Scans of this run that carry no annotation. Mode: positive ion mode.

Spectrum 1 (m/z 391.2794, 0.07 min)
279.1156: 100 / 148.9439: 86 / 113.0665: 27 / 260.9965: 24 / 166.9406: 18

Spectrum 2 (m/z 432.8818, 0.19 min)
320.8577: 100 / 322.8432: 70 / 318.8789: 12 / 210.8427: 9 / 208.8242: 8

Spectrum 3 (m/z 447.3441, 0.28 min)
289.0403: 100 / 141.0342: 69 / 431.0474: 55 / 307.1052: 49 / 85.0858: 21 / 429.0831: 12 / 99.1027: 11 / 402.3066: 8 / 148.9579: 7 / 403.4116: 6 / 430.0814: 6 / 384.2285: 5 / 184.9907: 4 / 385.1425: 4

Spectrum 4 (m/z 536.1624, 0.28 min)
299.0608: 100 / 281.0504: 86 / 149.0444: 64 / 415.0351: 40 / 344.9757: 24 / 167.0550: 14 / 221.0833: 12 / 359.0287: 12 / 223.0624: 11 / 341.0166: 10 / 239.0947: 5 / 225.0415: 5 / 326.9649: 4

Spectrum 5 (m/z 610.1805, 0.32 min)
285.0086: 100 / 355.0690: 88 / 221.0835: 66 / 149.0444: 42 / 299.0612: 37 / 281.0499: 33 / 400.9829: 26 / 239.0938: 23 / 418.9941: 17 / 344.9737: 16 / 167.0544: 11 / 266.9980: 10 / 225.0423: 7

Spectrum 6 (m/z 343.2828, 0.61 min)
231.0792: 100 / 243.0475: 50 / 119.0401: 41 / 240.2056: 22 / 324.9096: 19 / 298.0774: 17 / 298.9415: 14 / 326.1587: 13 / 283.1188: 10 / 269.2533: 9 / 113.1461: 8 / 326.9323: 8 / 293.7600: 8 / 143.0247: 8 / 284.2068: 8 / 101.0258: 7 / 285.0060: 7 / 280.2238: 6 / 258.8282: 5 / 246.1874: 5 / 225.1854: 5

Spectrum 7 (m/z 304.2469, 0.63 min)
287.0437: 100 / 164.9118: 37 / 215.2152: 33 / 125.0570: 32 / 259.0671: 28 / 218.9357: 27 / 260.7456: 23 / 259.8701: 19 / 248.0964: 19 / 244.8277: 15 / 191.0714: 13 / 216.8831: 13 / 155.0741: 12 / 244.0609: 12 / 286.1437: 12 / 147.0915: 11 / 113.0920: 10 / 191.9600: 10 / 197.0255: 9 / 289.8806: 9 / 201.1468: 9

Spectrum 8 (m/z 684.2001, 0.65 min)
359.0275: 100 / 341.0163: 60 / 355.0687: 58 / 225.0418: 37 / 221.0839: 35 / 149.0443: 31 / 429.0876: 26 / 285.0091: 25 / 281.0485: 13 / 239.0949: 11 / 400.9844: 10 / 299.0598: 9 / 167.0558: 8 / 116.1354: 6 / 467.5453: 6 / 151.8397: 5 / 471.3444: 5 / 395.4381: 5 / 238.8573: 5 / 380.7815: 5

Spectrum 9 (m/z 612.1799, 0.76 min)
357.0668: 100 / 355.0694: 50 / 356.0683: 37 / 149.0441: 26 / 285.0085: 26 / 299.0616: 25 / 221.0844: 24 / 287.0065: 18 / 239.0928: 14 / 281.0523: 11 / 402.9851: 11 / 223.0802: 10 / 300.0634: 9 / 128.9538: 8 / 301.0567: 8 / 151.0425: 8 / 111.8463: 8 / 266.9174: 7 / 286.0132: 6 / 591.5315: 6 / 110.9270: 6 / 131.9319: 6 / 94.0194: 5

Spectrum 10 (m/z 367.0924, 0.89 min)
309.0150: 100 / 340.0088: 26 / 349.0861: 12 / 233.2216: 5 / 350.2281: 4

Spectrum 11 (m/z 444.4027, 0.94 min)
399.0411: 100 / 426.7899: 62 / 426.0488: 56 / 359.8673: 37 / 343.1306: 31 / 363.0144: 28 / 358.7857: 27 / 381.6848: 27 / 370.3924: 19 / 425.0563: 16 / 380.1558: 16 / 326.9729: 15 / 284.9990: 14 / 336.1210: 13 / 429.1799: 13 / 114.8578: 12 / 400.0273: 12 / 395.8157: 11 / 323.2169: 10 / 386.0310: 10 / 339.2707: 10 / 401.3294: 9 / 355.1944: 9 / 408.3171: 8 / 367.2027: 8 / 428.0943: 8 / 273.8387: 8 / 309.2101: 8

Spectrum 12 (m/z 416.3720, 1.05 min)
371.2413: 100 / 399.3201: 31 / 330.9758: 16 / 373.0930: 15 / 331.9718: 14 / 353.2325: 13 / 398.2771: 10 / 371.9941: 10 / 385.3152: 4

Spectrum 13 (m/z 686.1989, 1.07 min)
431.0152: 100 / 429.1121: 40 / 430.1490: 35 / 355.0330: 20 / 669.1431: 19 / 668.3707: 18 / 357.0365: 16 / 667.5485: 14 / 356.0933: 12 / 623.1191: 10 / 342.9447: 10 / 340.9853: 10 / 641.9333: 9 / 565.5935: 6 / 641.2134: 6 / 447.0220: 5 / 642.9814: 5 / 624.3309: 5 / 601.7888: 5 / 640.5981: 4 / 598.9568: 4

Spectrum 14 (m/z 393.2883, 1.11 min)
149.0718: 100 / 281.1454: 96 / 280.2166: 72 / 150.0765: 52 / 375.2994: 43 / 151.0490: 38 / 329.9969: 31 / 308.8973: 30 / 307.8444: 29 / 348.7791: 26 / 347.7188: 26 / 262.0353: 22 / 376.0334: 21 / 167.0430: 19 / 263.1629: 15 / 169.1407: 14 / 357.2729: 11 / 244.9605: 11 / 254.0714: 10 / 248.7890: 8 / 350.0113: 8 / 310.9817: 8 / 168.0522: 7 / 362.1702: 7 / 144.8896: 6 / 359.3726: 6 / 187.2375: 5 / 337.0476: 5

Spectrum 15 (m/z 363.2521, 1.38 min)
246.9864: 100 / 99.1119: 26 / 265.0592: 23 / 148.9057: 13 / 344.8752: 6 / 318.1663: 4

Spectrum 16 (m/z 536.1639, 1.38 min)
299.0611: 100 / 281.0505: 76 / 149.0446: 64 / 415.0356: 47 / 344.9757: 25 / 359.0276: 17 / 223.0632: 12 / 167.0552: 12 / 341.0168: 11 / 221.0835: 11 / 326.9653: 4 / 225.0426: 4

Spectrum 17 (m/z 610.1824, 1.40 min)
285.0088: 100 / 355.0691: 92 / 221.0838: 68 / 149.0444: 51 / 281.0506: 33 / 299.0612: 32 / 239.0944: 26 / 400.9830: 21 / 418.9947: 17 / 344.9757: 16 / 167.0544: 14 / 266.9978: 6 / 415.0354: 6 / 225.0433: 6 / 128.9533: 5

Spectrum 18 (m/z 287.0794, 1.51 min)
176.9935: 100 / 269.2296: 12 / 242.8394: 9 / 270.1929: 6 / 224.9412: 5 / 245.1693: 5

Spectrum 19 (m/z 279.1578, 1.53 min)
204.9873: 100 / 149.0084: 14 / 261.1569: 11 / 167.0032: 11 / 251.1709: 6 / 243.2751: 5

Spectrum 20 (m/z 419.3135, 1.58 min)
275.0410: 100 / 127.0849: 73 / 293.1200: 44 / 149.0308: 23 / 334.8079: 18 / 401.1200: 9 / 375.0280: 8 / 402.1297: 6 / 71.0836: 5 / 359.1754: 4

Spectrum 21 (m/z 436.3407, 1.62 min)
98.9840: 100 / 210.9496: 26 / 128.9531: 23 / 212.9468: 20 / 120.9653: 4 / 331.8410: 4 / 152.1926: 4

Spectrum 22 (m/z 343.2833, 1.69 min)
231.0965: 100 / 243.0603: 58 / 118.9502: 35 / 325.2087: 31 / 240.1981: 23 / 299.0065: 15 / 326.1865: 14 / 298.2125: 12 / 284.7947: 11 / 280.1805: 11 / 277.2874: 10 / 199.0619: 9 / 311.1408: 8 / 227.1841: 8 / 163.0746: 7 / 308.2030: 6 / 101.0076: 5 / 301.2093: 5 / 306.8398: 5 / 269.1160: 5 / 161.0243: 4 / 302.2361: 4 / 283.1400: 4

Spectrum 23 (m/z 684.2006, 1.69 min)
359.0273: 100 / 341.0166: 73 / 355.0686: 68 / 149.0446: 38 / 225.0424: 37 / 221.0840: 35 / 429.0890: 29 / 239.0950: 22 / 285.0087: 21 / 281.0508: 16 / 299.0623: 14 / 400.9811: 12 / 167.0555: 8 / 528.8591: 7 / 630.9684: 7 / 128.0163: 6 / 128.9529: 6 / 360.0398: 6 / 351.3310: 6 / 476.6539: 5

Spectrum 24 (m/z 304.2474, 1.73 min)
287.1323: 100 / 219.0144: 36 / 259.0505: 29 / 286.1723: 24 / 245.0774: 19 / 241.0649: 10 / 213.8786: 9 / 234.2154: 8 / 148.0915: 8 / 227.0702: 8 / 222.9623: 7 / 246.0617: 7 / 248.1465: 6

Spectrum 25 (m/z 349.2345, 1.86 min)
233.1140: 100 / 247.0763: 73 / 149.0253: 45 / 264.9417: 42 / 331.2999: 32 / 99.1198: 27 / 251.1759: 23 / 85.0879: 23 / 286.8988: 22 / 304.0371: 16 / 313.2084: 9 / 285.9903: 8 / 332.3848: 8 / 314.1211: 7 / 263.1242: 6 / 305.9846: 6 / 266.9886: 6 / 207.1397: 5 / 303.1570: 5 / 141.1504: 5 / 165.1579: 5 / 221.1933: 4 / 128.9915: 4

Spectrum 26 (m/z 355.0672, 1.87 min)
285.0088: 100 / 355.0688: 28 / 184.8884: 23 / 128.9531: 20 / 266.9989: 10 / 103.0746: 5 / 268.9770: 4

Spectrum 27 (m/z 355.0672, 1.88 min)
337.2596: 100 / 267.0891: 99 / 292.0226: 64 / 270.0935: 63 / 338.2872: 60 / 103.1199: 53 / 299.2548: 45 / 255.1415: 42 / 175.1794: 37 / 310.8689: 27 / 310.1949: 24 / 199.0756: 24 / 270.9043: 24 / 328.9778: 22 / 309.1501: 21 / 295.0757: 16 / 319.0623: 16 / 327.1795: 13 / 339.0435: 13 / 284.9146: 13 / 325.0402: 12 / 176.0251: 12 / 164.9846: 11 / 287.2175: 11 / 111.0706: 9 / 207.1936: 9 / 163.1692: 9 / 101.0936: 9

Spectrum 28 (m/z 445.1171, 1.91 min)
430.1124: 100 / 429.0266: 16 / 427.8474: 12 / 401.3347: 8 / 383.0516: 7 / 402.1281: 7 / 400.3994: 7 / 365.0241: 6 / 341.9837: 5 / 360.9778: 4

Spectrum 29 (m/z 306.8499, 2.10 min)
289.1754: 100 / 288.2019: 24 / 263.1582: 15 / 140.1437: 13 / 249.0120: 13 / 167.1426: 12 / 179.1277: 12 / 214.8904: 11 / 290.3434: 11 / 246.9784: 11 / 137.1027: 11 / 165.0688: 8 / 270.2016: 8 / 265.8555: 8 / 278.1681: 6 / 135.1053: 5 / 279.2407: 5 / 203.0353: 5 / 265.0383: 5 / 184.2037: 5

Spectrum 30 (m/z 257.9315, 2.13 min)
240.1199: 100 / 241.1499: 80 / 239.1921: 43 / 169.9398: 15 / 187.0972: 14 / 202.0877: 13 / 178.0279: 12 / 174.1642: 12 / 199.2429: 9 / 237.2062: 9 / 186.0660: 7 / 216.9132: 6 / 107.9428: 5 / 132.0258: 4

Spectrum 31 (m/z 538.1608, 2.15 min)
521.0943: 100 / 505.0429: 36 / 282.9681: 11 / 519.9845: 9 / 281.0037: 8

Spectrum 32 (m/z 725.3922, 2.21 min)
351.4063: 100 / 707.8036: 44 / 627.5801: 40 / 340.0768: 36 / 708.5845: 33 / 639.3450: 31 / 706.7318: 28 / 640.6752: 17 / 591.4244: 17 / 638.5536: 17 / 626.7077: 16 / 584.7363: 14 / 681.1025: 14 / 421.2227: 14 / 681.8118: 12 / 592.6503: 12 / 384.0503: 11 / 540.6885: 9 / 562.2748: 9 / 643.0247: 8 / 695.2560: 8 / 689.8689: 8 / 587.0062: 7 / 664.6207: 7 / 465.0174: 6 / 439.2678: 6 / 698.9307: 6 / 362.2698: 6

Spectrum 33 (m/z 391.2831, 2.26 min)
279.1127: 100 / 148.9659: 93 / 113.0560: 28 / 260.9727: 27 / 166.9813: 19 / 71.0680: 8

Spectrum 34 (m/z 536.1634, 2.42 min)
299.0609: 100 / 281.0504: 82 / 149.0444: 64 / 415.0352: 43 / 344.9755: 26 / 167.0550: 15 / 359.0277: 14 / 221.0841: 12 / 223.0628: 11 / 341.0167: 11 / 326.9662: 6 / 239.0937: 5 / 225.0412: 4

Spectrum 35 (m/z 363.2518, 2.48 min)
247.1057: 100 / 265.0959: 24 / 148.9722: 17 / 345.1127: 16 / 327.0433: 4

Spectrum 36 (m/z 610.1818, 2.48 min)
285.0088: 100 / 355.0687: 92 / 221.0837: 64 / 149.0444: 55 / 299.0607: 44 / 281.0503: 33 / 239.0941: 24 / 400.9834: 20 / 344.9748: 15 / 418.9955: 14 / 266.9983: 11 / 167.0545: 9 / 128.9536: 7 / 225.0424: 6 / 415.0357: 5

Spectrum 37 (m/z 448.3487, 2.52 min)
432.1029: 100 / 141.0771: 83 / 362.8301: 63 / 290.1604: 59 / 430.9718: 45 / 403.1401: 40 / 289.0649: 39 / 385.2165: 39 / 430.0818: 38 / 307.2430: 30 / 142.1320: 27 / 308.1665: 24 / 85.0288: 20 / 404.7827: 20 / 403.8354: 19 / 388.2050: 16 / 411.9565: 15 / 413.2015: 12 / 149.0223: 12 / 390.7757: 11 / 400.0934: 11 / 364.3024: 11 / 127.0010: 9 / 418.4505: 9 / 99.1383: 8 / 183.1323: 8 / 358.2916: 8 / 243.1479: 7

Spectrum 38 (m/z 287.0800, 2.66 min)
177.0157: 100 / 269.0943: 11 / 117.1591: 9 / 270.2913: 7 / 225.0731: 6 / 222.9478: 5 / 251.0104: 4

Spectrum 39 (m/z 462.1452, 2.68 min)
445.1451: 100 / 444.1977: 15 / 416.9711: 11 / 399.1924: 7

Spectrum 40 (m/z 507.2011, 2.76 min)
489.3210: 100 / 462.1770: 76 / 444.3920: 26 / 472.2336: 25 / 443.7366: 15 / 475.3709: 15 / 496.1524: 14 / 426.2525: 13 / 153.0912: 12 / 280.9698: 11 / 387.0675: 10 / 449.3644: 9 / 498.8088: 9 / 309.2297: 8 / 431.1855: 8 / 332.2483: 8 / 471.2841: 7 / 451.1483: 7 / 313.8209: 7 / 295.3265: 7 / 318.2465: 7 / 430.1801: 7 / 445.4530: 7 / 434.1589: 7 / 262.2206: 6 / 410.0790: 6 / 164.1555: 6 / 244.2050: 6

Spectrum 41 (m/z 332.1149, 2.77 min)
290.2471: 100 / 248.1996: 19 / 98.9837: 8 / 246.8160: 6 / 298.2661: 6 / 141.0546: 6 / 314.2131: 6 / 134.1144: 5

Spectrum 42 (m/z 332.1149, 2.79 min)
290.1826: 100 / 314.0661: 64 / 287.1548: 50 / 189.0447: 17 / 314.9126: 14 / 272.3122: 12 / 276.0900: 12 / 269.0775: 10 / 228.0049: 9 / 273.2124: 9 / 253.1266: 9 / 289.2107: 8 / 210.2070: 8 / 192.1901: 7 / 282.3206: 7 / 286.2454: 6 / 175.9991: 5 / 178.0061: 4

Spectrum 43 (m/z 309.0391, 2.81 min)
291.2104: 100 / 292.2023: 24 / 263.0023: 20 / 175.1752: 17 / 264.1493: 15 / 277.1346: 12 / 193.1851: 9 / 272.9751: 8 / 142.8724: 6 / 165.9390: 6 / 216.1002: 5 / 189.1071: 5 / 230.0981: 5 / 267.0363: 5

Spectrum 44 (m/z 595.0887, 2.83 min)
577.3718: 100 / 521.2596: 60 / 522.2445: 53 / 576.4026: 52 / 550.3071: 51 / 578.3688: 27 / 563.1705: 25 / 549.2633: 22 / 559.4464: 21 / 531.2889: 21 / 537.3384: 20 / 532.1318: 19 / 587.1356: 16 / 502.2223: 16 / 586.2202: 15 / 497.5674: 13 / 504.2845: 11 / 469.9426: 11 / 503.4127: 11 / 551.2587: 10 / 327.0787: 9 / 471.1150: 9 / 295.1090: 8 / 514.4966: 8 / 441.4440: 8 / 583.3344: 8 / 465.6525: 7 / 571.8353: 7

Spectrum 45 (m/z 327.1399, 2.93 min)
98.9840: 100 / 133.0854: 42 / 233.0353: 26 / 153.0693: 14 / 251.0460: 12 / 137.0454: 11 / 174.9915: 11 / 177.1112: 7 / 229.1011: 7

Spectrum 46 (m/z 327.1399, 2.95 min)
250.9394: 100 / 309.2222: 69 / 133.0659: 61 / 177.1315: 28 / 221.1170: 26 / 310.2028: 24 / 269.1136: 12 / 295.1242: 11 / 281.1311: 10 / 174.8816: 10 / 271.0210: 8 / 253.1292: 7 / 239.1049: 7 / 283.1901: 7 / 227.0756: 6 / 292.1274: 6 / 318.8696: 5 / 99.0055: 4

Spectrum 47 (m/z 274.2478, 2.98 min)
201.1281: 100 / 256.2302: 13 / 226.1855: 5 / 228.1394: 4

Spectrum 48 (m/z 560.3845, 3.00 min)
543.2852: 100 / 515.3542: 36 / 542.3418: 34 / 292.0679: 22 / 291.0190: 21 / 551.7546: 17 / 497.3185: 14 / 435.2693: 7 / 487.3746: 5 / 528.3221: 4

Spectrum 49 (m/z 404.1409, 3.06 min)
386.1938: 100 / 387.1491: 74 / 372.0984: 25 / 360.3167: 20 / 323.2486: 20 / 359.2198: 16 / 341.1842: 16 / 361.1345: 14 / 395.4493: 14 / 268.2774: 13 / 328.1902: 12 / 300.2930: 11 / 368.2460: 11 / 211.0337: 10 / 343.2065: 9 / 212.1011: 8 / 369.0967: 7 / 182.1517: 7 / 263.0952: 7 / 325.1351: 7 / 246.0899: 7 / 334.2948: 7 / 137.1063: 7 / 331.2771: 7 / 290.3620: 6 / 322.2137: 6 / 279.0216: 6 / 345.3666: 6

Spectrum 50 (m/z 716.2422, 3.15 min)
268.0249: 100 / 699.5320: 86 / 698.3839: 54 / 707.3662: 16 / 517.3223: 12 / 708.1040: 11 / 697.4203: 11 / 663.9796: 9 / 681.3347: 9 / 653.4861: 8 / 671.5226: 8 / 670.3939: 8 / 531.4524: 8 / 661.4633: 7 / 583.4326: 7 / 323.0727: 6 / 662.4921: 6 / 449.0948: 5 / 590.9682: 5 / 506.2578: 5 / 315.3035: 5 / 235.0424: 5 / 575.3557: 4 / 683.3734: 4 / 505.3694: 4 / 652.3646: 4 / 693.4562: 4

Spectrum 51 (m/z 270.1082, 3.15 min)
136.0614: 100 / 270.1083: 50 / 137.0648: 32 / 138.0680: 12

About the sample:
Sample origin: Mus musculus
Acquired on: LTQ Orbitrap Velos
Study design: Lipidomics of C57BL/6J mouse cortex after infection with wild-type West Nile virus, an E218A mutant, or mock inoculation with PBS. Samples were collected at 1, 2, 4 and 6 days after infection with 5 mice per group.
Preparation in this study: MPLEx chloroform/methanol extraction of homogenized cortex, lipid phase analysed by reversed-phase LC-MS/MS (C18 HSS T3 150 mm column), positive mode, LTQ Orbitrap Velos.
Treatment: mock (PBS)
Material: brain cortex
Extract: MPLEx chloroform/methanol, lipid phase
Strain: C57BL/6J
Time: 1 days
Method: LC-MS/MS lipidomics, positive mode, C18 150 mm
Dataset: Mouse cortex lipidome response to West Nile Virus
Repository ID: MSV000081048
